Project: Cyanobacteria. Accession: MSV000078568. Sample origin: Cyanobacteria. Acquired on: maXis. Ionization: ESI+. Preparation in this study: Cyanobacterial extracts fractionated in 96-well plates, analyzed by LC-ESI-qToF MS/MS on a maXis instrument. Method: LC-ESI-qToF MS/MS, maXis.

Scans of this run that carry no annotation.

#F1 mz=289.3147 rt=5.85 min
287.1149	812
287.0879	679
273.2147	706
273.1799	959
264.2701	546
247.1291	999
236.2079	613
225.9559	772
225.0686	693
217.1611	600
201.0784	613
197.0001	533
195.1142	693
163.1526	786
160.1274	653
157.1006	679
151.0749	560
146.1035	759
142.1203	573
140.1086	546
137.0568	639
130.0631	600

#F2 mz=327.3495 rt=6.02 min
313.1822	533
311.1574	879
288.8960	719
286.2778	533
286.1465	999
285.2792	679
285.1428	985
283.1893	546
269.1487	639
265.0162	719
249.1418	520
247.2487	586
246.9641	599
215.1883	520
205.1176	626
180.9779	639
180.1385	679
179.1385	520
173.1292	652
171.1012	599
133.0654	546
123.0840	879

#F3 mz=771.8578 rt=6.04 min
769.3621	546
768.5070	586
767.5421	586
732.2136	666
681.8383	520
657.8137	520
504.9775	506
497.1750	493
495.5660	493
467.2075	999
418.2575	520
389.2236	573
372.1717	520
371.2204	640
365.2609	680
362.9261	626
315.1992	546
254.9057	680
243.0340	533
197.0073	600
155.0318	640
133.9827	600

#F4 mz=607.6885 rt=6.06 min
605.3361	49
442.9430	66
354.8643	58
335.2569	41
329.1938	52
328.1915	162
327.1910	999
305.1677	57
304.1978	79
303.1935	346
284.1945	51
279.0927	53
225.1031	45
218.1607	59
169.0979	57

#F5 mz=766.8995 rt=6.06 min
713.8167	602
686.5375	534
662.6395	630
535.1413	534
503.2488	999
459.2957	575
448.9003	685
424.9119	534
387.2126	739
373.2279	602
352.1000	616
327.1950	671
303.2453	575
293.1656	602
291.1082	534
285.1545	602
267.1613	616
261.2203	548
235.1619	575
199.0539	616
147.0781	548
145.0991	561

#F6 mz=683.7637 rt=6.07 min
645.3569	844
553.3445	947
537.9898	723
534.1987	723
474.1932	810
403.1788	706
401.8456	723
400.2599	913
381.2152	723
376.2142	775
373.2442	913
372.2382	706
369.1766	999
356.0837	758
343.1645	861
337.2423	723
335.1333	879
333.1931	792
319.1892	723
316.2070	861
289.9250	689
155.0715	775

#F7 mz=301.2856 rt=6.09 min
286.2239	657
285.1747	589
267.2589	684
261.1388	999
260.0744	616
259.1768	575
258.2744	589
257.2495	575
250.9359	780
246.0831	561
245.1590	739
245.0802	849
217.9962	876
205.1189	684
187.1132	643
185.0013	548
148.0134	589
145.1207	575
131.0808	575
123.9950	630
123.0773	630
119.0865	671

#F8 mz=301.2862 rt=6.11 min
299.2295	771
285.1864	788
275.2440	912
265.1943	823
245.1882	788
227.1471	788
217.1305	771
216.9194	947
203.1420	929
202.1225	806
196.9264	999
189.0115	806
187.1106	823
177.1655	912
167.0886	964
161.0972	858
150.1340	876
146.1074	806
140.0771	806
119.0843	947
97.0983	806
91.0489	806

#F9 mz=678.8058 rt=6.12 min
675.4841	178
671.9055	278
661.4489	187
623.3990	191
614.8646	182
498.8267	191
497.7830	187
373.2339	408
361.2793	209
356.3763	195
330.1981	182
328.8870	204
328.1999	300
327.1897	999
291.9405	239
277.9174	182
249.0726	187
211.1275	187
195.1186	195
165.0886	178
163.1084	204
150.0950	204

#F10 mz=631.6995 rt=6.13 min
594.5812	84
589.1505	74
559.3037	77
538.7465	88
379.1240	100
343.2195	70
338.2324	70
337.2269	72
329.1951	97
328.1951	285
327.2942	81
327.1924	999
310.1720	77
297.0584	69
289.1360	93
285.1404	77
271.1729	72
242.9224	77
226.9456	84
161.0063	69
143.9964	86
133.0815	86

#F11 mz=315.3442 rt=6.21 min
313.2111	560
295.0698	291
275.8849	276
275.1914	319
271.2354	305
267.2397	276
254.2217	354
253.2129	291
243.0901	390
235.2089	758
217.2099	269
208.2139	297
207.2090	999
173.1293	319
155.1424	503
151.1500	297
149.0611	397
143.1051	361
137.1424	291
110.1028	255
107.0842	354
98.0673	383

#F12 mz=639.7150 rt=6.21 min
597.4037	736
596.1740	666
579.7912	683
562.8812	806
555.3026	929
523.2653	736
514.2073	894
513.2784	736
416.8635	806
401.9574	771
401.2078	753
375.9507	824
364.3303	859
361.2245	929
337.1250	736
301.1429	999
288.9300	649
271.1535	736
229.1029	683
214.1158	859
158.9606	894
145.0705	701

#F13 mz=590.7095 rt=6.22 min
574.4096	526
573.5612	310
573.4000	864
531.1407	270
475.2033	412
417.2576	331
410.2847	432
355.8623	317
353.2679	405
347.1565	290
344.8805	270
337.1104	310
323.1970	324
321.2507	270
316.2117	344
315.1925	999
303.1971	331
301.1396	317
290.2504	331
261.1152	270
187.0910	290
171.0622	277

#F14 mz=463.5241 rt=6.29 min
461.2386	741
401.1683	620
393.2042	723
391.1776	723
378.1840	637
373.9554	637
364.6649	620
349.2023	655
345.1616	689
337.1545	758
312.1027	603
311.2913	827
299.1647	603
289.0689	965
287.1710	741
277.1887	775
270.3124	603
248.8879	672
214.0403	706
197.1250	620
146.0716	999
111.0423	965

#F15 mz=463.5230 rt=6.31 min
461.2737	585
441.9275	426
423.2579	500
408.2490	536
399.2623	439
390.2538	706
384.2441	475
378.2037	999
373.2409	512
363.1623	561
347.8915	487
345.1731	524
344.9402	439
337.1657	475
326.1552	634
280.9146	426
243.1154	536
234.0717	572
221.1098	500
199.0882	451
198.1125	682
128.9488	512

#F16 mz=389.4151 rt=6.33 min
387.2408	72
387.2130	66
373.2373	115
372.2259	102
371.2157	58
356.2275	72
345.2022	207
344.1886	223
343.1858	999
328.1924	80
316.1939	59
315.1938	73
305.1703	66
304.1741	55
302.2161	81
253.1440	61
249.1474	120
233.1627	52
219.1000	62
187.1542	58
187.0730	123
149.0214	81

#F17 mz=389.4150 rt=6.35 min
371.2127	118
361.7204	59
349.3079	56
345.2022	246
344.1907	191
343.1874	999
339.2378	54
331.1903	89
315.1935	182
314.1848	66
313.1770	58
302.2253	65
297.1768	54
288.2150	67
266.1137	58
254.8184	55
247.0875	55
239.1494	70
238.9187	51
177.0527	53
169.1016	59
149.0249	112

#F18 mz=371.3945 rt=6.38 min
369.2384	999
367.2065	770
345.0674	803
332.9901	770
329.1717	770
328.2403	819
319.1487	917
313.2231	737
305.1491	704
304.1976	885
241.2062	885
234.1609	835
225.9622	704
197.1396	704
189.1141	721
179.0572	704
166.0883	704
165.1231	803
147.1227	934
145.1002	754
143.0869	754
111.0449	868

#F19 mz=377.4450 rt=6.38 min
375.2498	999
375.1742	96
373.2268	81
360.2545	94
359.2578	98
357.2733	85
341.2528	81
339.1868	79
327.6602	106
289.1415	102
281.1826	106
257.2412	89
205.0649	107
201.1351	83
192.0750	83
183.1105	100
181.1023	94
161.0024	96
153.0501	90
145.0978	96
121.0691	113
119.0808	81

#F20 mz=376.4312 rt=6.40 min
374.2392	947
372.1696	618
342.2635	631
334.1992	644
332.1910	657
317.1711	631
302.1564	618
301.1560	815
295.1973	591
295.1734	684
271.2003	999
241.8951	644
222.0876	657
219.1237	618
191.1079	684
181.9328	802
172.1001	618
158.1069	618
145.0998	618
137.0567	631
131.0860	710
125.0946	618

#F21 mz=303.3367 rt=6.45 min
301.2196	606
301.1406	639
283.1701	721
269.2182	721
261.1530	933
245.1611	671
237.0367	704
217.0844	835
209.1240	721
202.1260	721
198.2135	868
187.1050	802
187.0480	999
185.1267	688
179.1361	819
177.0946	688
175.0724	606
172.0973	802
164.8899	606
135.0793	606
135.0423	770
129.0686	852

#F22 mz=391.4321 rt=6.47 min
389.2870	340
389.2202	999
376.1871	285
374.2366	368
373.2316	815
362.0593	357
349.2096	324
349.1836	313
339.4121	274
330.8749	324
305.1474	268
303.1938	274
250.1543	285
244.7464	268
237.1416	603
218.9140	290
207.1430	307
207.0342	307
204.7931	307
153.0517	290
149.0208	302
148.0742	262

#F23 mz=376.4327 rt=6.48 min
374.2366	999
373.2414	378
341.2289	302
335.6728	325
317.1702	254
299.2011	278
286.0493	319
282.1895	243
278.1335	236
274.8946	260
260.1549	313
256.2452	236
251.1307	331
240.8805	260
217.1220	272
191.1458	260
177.0810	266
147.0808	260
145.1425	284
133.0977	272
129.0683	236
105.0272	225

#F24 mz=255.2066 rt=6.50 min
255.2044	106
253.1392	119
251.1237	125
223.0954	114
214.0658	111
214.0389	171
213.0356	999
206.9249	138
203.0793	122
198.9106	119
195.9195	135
185.0498	152
183.1332	122
179.1462	114
176.0759	127
162.0427	133
161.1323	119
133.1019	141
124.9915	135
118.0335	125
109.1028	127
94.0756	111

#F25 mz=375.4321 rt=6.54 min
373.2349	999
335.2087	203
333.1966	236
323.2209	198
319.2593	165
319.2238	217
317.2032	179
305.1566	170
299.1909	245
253.2149	254
252.1807	179
190.0985	203
167.0727	212
165.0678	203
152.1147	217
147.1140	165
107.9648	250

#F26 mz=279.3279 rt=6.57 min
277.2140	473
277.1709	473
277.1431	547
277.0848	557
265.2293	473
259.1184	505
238.1454	484
238.0625	515
222.1601	473
221.1500	736
219.1118	536
199.0506	526
195.9165	957
179.1445	515
170.0639	684
167.0804	442
152.9993	547
149.0252	999
147.1164	442
145.0676	610
109.1006	484
103.0503	515

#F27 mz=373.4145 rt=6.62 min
371.2948	745
371.2279	872
333.1472	872
331.1833	908
330.2123	835
315.1602	799
313.8885	872
311.9192	636
310.3155	817
299.2637	781
287.1973	781
284.1574	726
283.1388	781
272.1368	872
254.1787	817
221.9352	781
208.1403	835
203.1788	690
151.0788	999
133.0630	690
115.0354	654
109.0655	890

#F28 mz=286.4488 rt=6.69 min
284.3344	999
284.2981	694
284.1502	389
277.1378	593
268.2968	398
260.9632	432
247.1698	948
246.9384	440
245.1169	423
227.1969	415
217.0948	381
211.1469	440
207.1739	643
189.1615	686
181.0684	415
144.0988	652
143.0832	406
133.0605	398
129.1424	389
117.0692	457
100.0590	398
95.0816	423

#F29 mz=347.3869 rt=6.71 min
345.2357	164
345.2009	220
331.2214	128
330.2153	112
329.2144	265
305.1721	206
301.1779	692
288.1625	194
287.1624	999
286.1510	188
278.1513	142
273.1835	126
263.1608	185
261.1691	144
260.1714	165
259.1673	119
251.0322	105
247.1635	176
246.1597	496
206.1471	116
206.1243	293
115.9440	96

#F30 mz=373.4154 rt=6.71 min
371.2123	778
371.1623	327
335.2563	368
326.1788	336
325.1748	999
313.1840	426
308.1809	401
307.2220	376
296.0506	327
295.1783	327
284.1705	352
275.1940	368
273.0003	336
268.2774	352
255.2294	409
222.1010	385
218.1251	393
213.1265	352
189.0987	336
167.0754	368
155.0885	360
133.0835	319

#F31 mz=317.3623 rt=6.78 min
315.3282	176
315.2257	999
315.1905	252
315.1555	290
315.0421	131
293.1333	128
277.2066	131
276.2071	149
275.1930	131
275.1666	135
273.1834	149
263.2461	124
262.1851	131
260.1307	152
255.9218	166
214.1406	180
183.1109	149
158.9646	149
147.1208	183
137.0972	156
133.1003	149
129.0697	176

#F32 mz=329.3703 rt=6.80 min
327.2264	602
288.1635	529
287.3164	389
287.1617	999
280.0085	397
277.2157	418
261.1384	367
249.1993	426
247.1292	500
235.2118	374
235.1416	353
204.1538	433
175.1466	360
167.1103	353
167.0871	338
165.1256	338
156.0900	441
145.1003	345
130.0930	345
124.9506	338
119.0855	374
80.0965	345

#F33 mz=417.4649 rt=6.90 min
415.2448	999
399.2429	136
397.2340	204
377.2145	133
373.2143	139
370.2060	154
369.2053	266
367.2577	186
358.0475	133
357.2385	133
355.2171	231
317.1821	133
309.1584	198
301.1788	139
296.2480	163
286.1516	168
257.1326	127
234.9318	139
223.1328	154
192.1148	166
149.0236	139
133.0853	171

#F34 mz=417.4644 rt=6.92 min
415.3127	142
415.2436	999
415.1804	134
415.1075	123
375.2538	142
375.2254	165
369.2045	137
357.2369	179
349.1821	187
343.2290	117
330.1815	114
329.1762	190
325.1756	159
318.1677	151
312.1353	145
299.1450	123
293.1228	114
289.0868	114
275.1737	117
149.0211	126
127.1453	151
117.0709	140

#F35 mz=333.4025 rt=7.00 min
330.2058	786
329.2053	933
319.2941	851
316.0531	933
297.7329	802
274.1922	933
273.1474	802
237.1665	835
204.8147	999
201.0368	835
189.1255	737
187.1553	753
181.1243	884
180.1162	917
179.1376	851
171.0989	835
170.9598	753
160.1206	917
157.0964	737
129.0540	802
119.0816	786
117.0646	802

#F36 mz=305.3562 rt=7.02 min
303.1955	999
303.1319	853
297.1050	573
289.2192	609
287.2028	573
275.1931	548
265.1607	573
263.2058	645
263.1543	828
253.9303	597
249.1060	536
247.1664	962
242.1188	755
236.9122	585
231.8713	609
201.1653	597
190.9961	573
161.1343	585
145.1056	670
138.1382	645
123.0811	938
91.0529	645

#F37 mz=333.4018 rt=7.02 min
331.2147	999
331.1064	617
295.1877	661
292.2350	647
287.0377	588
275.1964	588
274.1872	353
273.1869	691
258.8617	559
253.0750	749
235.1700	647
229.0745	514
221.1466	779
218.1626	588
209.1193	602
188.1118	617
140.1212	661
134.8354	794
109.1003	588

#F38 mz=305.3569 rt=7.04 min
303.1935	721
303.0984	226
282.9736	178
263.1574	999
261.1458	207
248.1740	240
245.1434	192
239.1437	235
231.0813	187
229.1467	192
223.0976	298
217.1588	202
213.2682	197
212.8587	264
211.1496	533
160.1206	207
159.1202	250
154.0862	317
145.1008	187
145.0601	187
129.0540	221
115.0350	221

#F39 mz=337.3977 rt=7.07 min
335.2591	293
335.1935	403
317.2037	330
315.8799	412
307.2308	339
307.1088	422
292.1058	330
279.1912	477
278.2114	385
270.9652	348
268.9516	412
224.0943	330
221.0135	394
211.0935	999
190.1283	321
171.1029	422
167.9169	385
135.1198	376
121.0983	330

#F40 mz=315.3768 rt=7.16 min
313.2113	999
299.2766	205
292.0721	229
288.1683	180
279.8667	201
275.1953	188
271.1686	180
255.1971	192
241.1713	254
228.0971	217
223.1668	512
222.1628	197
205.1709	217
187.1436	192
183.1193	184
177.1675	197
158.0156	172
135.0830	180
125.0624	217
113.0719	217
101.0984	246
97.0686	213

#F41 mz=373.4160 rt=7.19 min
371.2219	252
371.1604	332
356.2337	201
355.2202	204
354.9600	173
351.1620	163
329.1958	408
328.1982	809
327.1932	999
313.1838	252
303.1954	332
293.2066	529
286.1843	304
273.0816	176
261.1747	190
261.1490	183
245.1499	252
224.0406	183
220.1422	163
217.1177	183
153.0556	159
145.1056	183

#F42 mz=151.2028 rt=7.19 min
149.0228	113
147.9159	83
136.1091	202
135.1030	999
134.0953	271
132.0820	142
126.9628	80
121.0851	119
120.0814	115
118.0590	124
112.9533	85
112.0185	126
108.0658	108
107.0857	115
106.0627	101
105.9420	119
103.0602	92
49.0507	90

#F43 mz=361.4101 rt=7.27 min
359.2576	150
359.2084	57
342.2414	61
323.2198	66
303.1778	54
300.2197	64
298.1137	67
295.2010	54
294.2109	182
293.2084	999
289.1764	66
274.1871	54
264.1894	86
261.1841	77
253.0305	57
252.2020	64
248.1762	52
247.2096	70
235.1483	85
226.9503	69
158.9846	52
158.9645	66

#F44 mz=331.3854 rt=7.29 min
329.2060	239
319.1863	566
317.1950	354
316.1939	221
301.2216	350
301.1727	787
293.2072	391
290.2029	999
289.1761	419
252.0406	253
240.2767	216
236.9791	262
227.1868	285
213.1545	212
207.0697	230
200.1628	290
173.1018	221
169.0979	258
165.0491	262
161.0935	235
145.1000	239
133.1067	267

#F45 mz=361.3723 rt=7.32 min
361.3674	43
359.2567	132
359.1750	73
345.1775	55
343.1690	46
313.1656	51
295.9017	52
294.2119	170
293.2792	54
293.2086	999
289.1711	64
261.1901	54
250.0734	55
239.1430	71
235.0351	66
226.9499	102
223.1505	45
207.1755	48
177.1615	60
147.9591	60
147.1157	44
115.0517	51

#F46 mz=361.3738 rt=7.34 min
359.2582	246
359.1977	91
343.2017	53
330.1734	52
327.1747	55
313.1511	57
299.1718	57
296.8672	55
296.1786	53
296.1478	53
294.2082	231
293.2094	999
293.0471	49
292.9314	55
292.1147	55
287.2084	49
279.0570	48
199.0550	56
163.1451	55
161.0250	59
147.1179	57
131.9443	63

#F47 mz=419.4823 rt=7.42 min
417.2611	999
401.2638	574
401.0435	287
377.2651	592
373.2967	263
371.2135	371
357.2290	269
354.8715	263
343.3188	281
342.1070	311
333.2037	658
321.1647	305
305.8423	287
287.1537	275
261.0862	281
252.1374	287
235.1013	317
220.9528	257
216.9140	323
177.0999	281
167.0378	281
134.0134	269

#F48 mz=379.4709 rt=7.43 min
377.2780	442
362.1947	433
351.2864	413
338.3090	500
337.2371	596
321.2324	384
319.2294	999
316.0050	471
313.2067	509
309.2454	913
302.2138	509
301.1426	605
259.1642	442
203.1368	423
189.1270	433
165.0638	596
163.0837	500
153.1260	404
143.0795	433
135.0795	375
127.0360	413
107.0850	500

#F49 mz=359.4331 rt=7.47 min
357.2612	410
357.2372	171
357.1680	299
321.2067	188
318.1688	188
316.1599	188
301.1453	175
299.2047	218
294.2092	350
293.2501	196
293.2069	999
282.1850	201
280.8932	175
273.2271	196
250.0907	196
237.1367	188
233.1099	213
227.1403	213
204.0817	196
176.1186	171
164.9841	209
141.0730	269

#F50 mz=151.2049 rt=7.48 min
149.1390	103
149.1172	79
149.0224	81
148.9811	105
135.1042	999
134.0974	247
131.0471	75
121.0731	83
120.0793	107
107.0724	79
91.0578	91

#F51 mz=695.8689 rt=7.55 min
693.4621	60
457.0828	50
383.2491	74
361.2890	51
361.2555	86
360.2591	204
359.2539	999
358.2456	78
358.1571	48
357.2555	65
357.2235	50
356.9052	54
356.2360	72
355.2242	106
341.2416	48
339.2489	75
333.2041	54
332.2461	61
318.2075	53
293.2029	143
288.9220	54
226.9465	106

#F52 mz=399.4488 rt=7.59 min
397.2358	436
381.2388	222
357.1476	116
355.1964	179
353.2076	305
329.2170	237
327.1777	131
313.2139	160
312.2057	999
288.9220	118
275.1586	154
272.1689	266
271.1628	532
249.1914	106
232.1456	145
198.9864	114
191.1056	158
181.0796	112
175.1481	114
160.8272	129
156.0368	120
152.0809	158

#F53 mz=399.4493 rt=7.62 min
397.2348	191
382.2454	133
381.2397	296
358.2078	106
357.2077	207
355.2196	106
354.2119	403
353.2072	999
341.2116	169
329.2028	185
313.2086	166
312.2047	631
311.1942	191
281.1864	93
275.1585	105
272.1678	99
271.1660	487
231.1309	126
195.0979	196
192.1113	151
191.1000	102
156.0368	118

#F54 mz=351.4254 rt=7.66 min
349.2266	274
349.1841	985
337.2175	220
319.2654	191
293.2032	999
286.1080	201
277.1703	220
276.2072	191
275.1634	269
263.1604	225
257.1744	186
251.1639	367
220.8895	220
197.1995	191
196.0975	245
195.0986	186
193.0836	255
191.1450	191
173.0294	186
155.1059	196
137.1352	220
91.0535	216

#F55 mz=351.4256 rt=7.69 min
349.2992	586
349.1862	891
331.1868	500
297.1729	586
295.2759	912
281.9031	608
276.1986	532
275.1959	999
248.0894	543
239.1835	489
223.1302	521
199.1176	500
191.1420	521
179.1431	630
171.1161	847
155.1049	575
149.0946	532
143.0856	510
138.0662	521
133.0996	500
124.0458	521
121.1032	771

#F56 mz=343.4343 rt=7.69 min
302.2157	205
301.2149	999
284.2060	159
283.2039	171
281.1922	143
265.1955	359
263.1942	154
215.1784	142
209.1316	137
201.1622	203
199.1049	149
187.1462	145
173.1327	381
169.1043	137
161.1320	181
159.1184	371
147.1149	164
145.1000	263
143.0844	149
131.0840	191
119.0836	176
117.0703	249

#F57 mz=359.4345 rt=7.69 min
357.2368	999
317.2134	287
301.2051	221
299.1972	523
293.2061	345
281.1865	600
264.1795	236
259.1695	287
225.1437	228
221.1492	306
203.1416	368
201.1292	480
189.1284	302
183.1140	376
179.1032	197
175.1063	201
171.1109	201
161.1017	197
157.1002	314
147.1148	221
143.0809	197
130.0720	217

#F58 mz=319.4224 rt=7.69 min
317.2434	248
301.2509	111
278.2181	315
277.2158	999
276.2074	96
275.1995	114
263.1974	102
259.2042	143
257.1900	77
241.1928	122
237.1877	87
235.1709	87
221.1583	83
217.1528	76
163.1485	125
149.1285	172
147.1146	139
135.1155	210
133.1010	172
119.0833	128
107.0842	80
93.0692	103

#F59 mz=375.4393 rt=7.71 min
358.2415	109
357.2397	346
333.2028	99
330.2136	49
329.2068	284
320.1949	48
315.2298	49
305.2051	48
290.1805	68
289.2077	213
289.1750	156
288.2054	999
287.1964	77
250.1482	164
249.1451	861
248.1731	63
247.1662	135
237.1449	392
208.1411	100
193.1215	57
173.0937	89
124.0495	46

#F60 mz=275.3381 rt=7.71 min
273.1740	666
247.2051	442
217.1534	999
199.1455	348
183.1137	333
176.0041	326
173.1326	355
163.1078	340
160.1309	406
159.1154	579
149.1278	376
145.1011	442
142.1280	348
135.0022	319
133.1000	391
131.0850	333
121.1002	521
119.0820	492
117.0693	384
109.0613	333
105.0679	717
91.0535	362

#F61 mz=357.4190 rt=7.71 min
355.2184	300
341.2446	443
337.3080	317
317.2102	743
299.2003	999
289.1841	347
281.1890	308
221.1538	343
205.1192	339
193.1256	334
191.1433	408
185.1313	508
183.1164	677
173.1296	352
171.1186	304
169.1010	565
155.0875	525
147.0808	395
145.0996	465
143.0843	313
141.0793	300
131.0855	495

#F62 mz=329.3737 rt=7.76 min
327.2553	999
327.1819	944
313.3132	888
310.2044	791
300.2244	708
294.2577	666
287.1918	763
286.3091	666
285.1791	708
260.1462	735
258.1669	652
248.1705	708
245.1534	721
244.1968	846
201.1269	680
195.1175	749
177.1699	652
174.9919	721
173.1310	652
173.0263	708
147.1139	652
133.0972	777

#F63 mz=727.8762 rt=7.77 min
376.2535	212
375.2514	999
373.2340	135
357.2401	74
329.2083	173
289.1768	187
248.1738	105
